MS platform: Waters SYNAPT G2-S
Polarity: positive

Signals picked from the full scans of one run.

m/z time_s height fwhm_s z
221.047 333 3.5e2 20 -
116.951 333 3.2e2 67 -
227.128 341 1.0e3 32 -
316.212 341 5.2e2 36 -
317.212 341 2.9e2 36 -
345.188 345 1.9e3 23 -
117.960 345 3.8e2 79 -
209.117 348 1.4e3 57 -
223.132 348 1.4e3 32 -
289.105 348 1.0e3 25 -
167.071 348 7.6e2 32 -
211.132 348 5.4e2 25 -
205.123 353 1.2e3 86 -
425.141 353 1.2e3 23 -
215.143 353 1.1e3 13 -
581.234 357 1.8e3 25 -
309.132 357 1.5e3 13 -
440.167 357 1.4e3 32 -
236.168 357 1.3e3 32 -
449.142 357 1.1e3 49 -
232.996 357 1.1e3 49 -
205.087 357 7.5e2 29 -
159.081 357 6.9e2 25 -
273.167 357 6.8e2 45 -
219.174 362 1.9e3 25 -
427.157 362 1.5e3 22 -
217.122 362 1.3e3 79 -
245.117 362 1.2e3 29 -
339.177 362 1.0e3 66 -
214.987 362 5.7e2 29 -
265.141 362 5.5e2 29 -
147.080 365 1.9e3 61 -
121.065 365 1.7e3 66 -
203.070 365 1.3e3 25 -
203.143 365 1.2e3 74 -
153.023 365 8.1e2 29 -
125.987 370 1.3e3 238 -
471.219 370 1.2e3 41 -
319.154 370 5.4e2 32 -
415.192 373 1.3e3 61 -
185.116 373 1.2e3 32 -
321.166 373 1.1e3 24 -
181.087 373 9.4e2 34 -
429.171 373 7.4e2 24 -
167.107 377 1.7e3 46 -
305.137 377 1.3e3 42 -
322.200 377 1.3e3 32 -
273.221 377 1.2e3 20 -
137.096 377 9.8e2 45 -
153.070 377 6.2e2 29 -
221.154 382 1.8e3 66 -
171.117 382 1.4e3 37 -
175.148 382 1.3e3 69 -
239.163 382 1.3e3 44 -
397.255 382 1.2e3 29 -
249.185 382 1.2e3 69 -
233.079 382 1.2e3 46 -
395.240 385 1.4e3 49 -
215.106 390 1.6e3 53 -
481.205 390 1.5e3 37 -
187.112 390 1.5e3 46 -
229.158 390 1.5e3 22 -
163.112 390 1.4e3 41 -
307.151 390 1.4e3 44 -
397.184 390 1.3e3 29 -
299.236 390 1.3e3 20 -
363.180 390 1.2e3 41 -
323.183 390 1.1e3 69 -
207.138 390 9.5e2 78 -
191.143 390 9.0e2 44 -
333.168 390 7.9e2 32 -
377.195 390 7.2e2 44 -
249.147 390 6.9e2 57 -
263.163 394 1.5e3 49 -
233.153 394 1.4e3 86 -
319.150 394 1.4e3 41 -
189.128 394 1.1e3 41 -
315.195 394 1.1e3 49 -
425.178 394 1.0e3 20 -
291.157 394 1.0e3 57 -
173.096 394 9.6e2 69 -
167.087 394 7.0e2 32 -
551.243 394 6.9e2 44 -
203.180 399 1.5e3 66 -
194.118 399 1.1e3 66 -
199.148 399 7.9e2 54 -
307.189 402 1.8e3 34 -
275.200 402 1.6e3 37 -
193.122 402 1.6e3 62 -
173.133 402 1.4e3 73 -
138.056 402 1.4e3 36 -
309.168 402 1.3e3 74 -
301.142 402 1.1e3 37 -
347.184 402 9.6e2 54 -
521.270 402 6.0e2 29 -
483.220 406 1.2e3 73 -
375.177 406 1.0e3 37 -
181.072 406 6.1e2 90 -
353.194 411 1.3e3 29 -
349.199 411 1.2e3 41 -
137.097 411 9.7e2 13 -
365.193 411 9.2e2 49 -
377.229 411 8.8e2 32 -
337.196 411 5.9e2 36 -
351.215 411 5.8e2 45 -
271.168 411 5.7e2 25 -
261.185 411 4.9e2 33 -
389.269 414 1.4e3 25 -
537.266 414 1.1e3 25 -
465.208 414 9.0e2 25 -
172.976 419 1.8e3 86 -
511.251 419 1.8e3 33 -
455.226 419 1.2e3 28 -
305.172 419 1.1e3 50 -
309.203 419 9.7e2 41 -
215.180 419 7.2e2 32 -
232.997 422 7.5e2 20 -
227.126 422 7.2e2 23 -
291.233 422 5.3e2 28 -
185.132 422 4.2e2 23 -
163.148 427 1.8e3 15 -
325.163 427 1.4e3 57 -
283.170 427 1.2e3 32 -
315.176 427 3.7e2 40 -
464.283 431 1.1e3 15 1
469.204 431 8.8e2 24 -
515.222 431 6.7e2 23 -
493.239 431 6.0e2 25 -
373.198 431 2.8e2 40 -
156.889 431 2.3e2 23 -
158.963 434 2.8e2 36 -
195.088 434 2.7e2 51 -
305.247 439 5.4e2 23 -
277.216 439 3.2e2 21 -
419.204 442 8.2e2 12 -
469.240 442 6.4e2 32 -
635.378 442 5.4e2 25 -
179.144 442 4.3e2 16 -
218.930 442 2.0e2 36 -
495.255 447 9.6e2 25 -
193.124 447 6.7e2 36 -
119.958 447 2.6e2 79 -
405.225 451 1.8e3 20 -
149.024 451 1.0e3 20 -
231.138 451 6.8e2 23 -
116.973 451 3.0e2 41 -
289.216 451 2.7e2 25 -
537.302 455 8.4e2 12 -
179.107 455 6.8e2 28 -
209.154 455 4.2e2 36 -
108.962 455 2.2e2 59 -
221.115 455 2.1e2 28 -
216.923 455 1.4e2 43 -
489.245 459 5.0e2 20 -
317.135 459 2.8e2 20 -
156.891 459 2.8e2 51 -
228.268 462 1.5e3 16 -
345.204 462 6.0e2 44 -
184.887 467 8.8e2 59 -
301.078 467 4.3e2 36 -
101.965 467 3.3e2 67 -
219.176 470 7.9e2 20 -
191.179 470 7.1e2 24 -
293.173 470 5.5e2 12 -
259.170 470 2.8e2 36 -
109.077 470 2.3e2 35 -
225.912 470 1.6e2 28 -
149.096 475 6.5e2 16 -
186.185 475 4.7e2 16 -
239.163 479 1.4e3 12 -
141.067 479 2.3e2 31 -
267.194 479 1.8e2 39 -
141.936 479 1.4e2 20 -
201.956 479 1.4e2 23 -
253.143 483 1.1e3 20 -
167.986 483 4.3e2 36 -
280.100 483 3.2e2 16 -
257.135 483 3.0e2 35 -
135.971 483 2.4e2 47 -
295.227 483 2.2e2 35 -
245.151 483 1.7e2 44 -
351.213 487 6.3e2 15 -
259.166 487 3.8e2 23 -
268.300 487 3.4e2 20 -
182.962 487 3.2e2 88 -
105.035 487 2.9e2 28 -
140.961 487 2.6e2 59 -
100.077 487 2.0e2 36 -
302.077 487 1.7e2 24 -
195.122 487 1.7e2 33 -
375.213 490 1.4e3 15 -
405.173 490 2.3e2 36 -
125.973 490 2.1e2 43 -
135.926 490 2.0e2 28 -
479.185 490 1.5e2 16 -
126.960 495 9.3e2 115 -
100.511 495 9.2e2 89 -
143.959 495 6.0e2 137 -
137.965 495 3.6e2 92 -
291.195 495 2.6e2 72 -
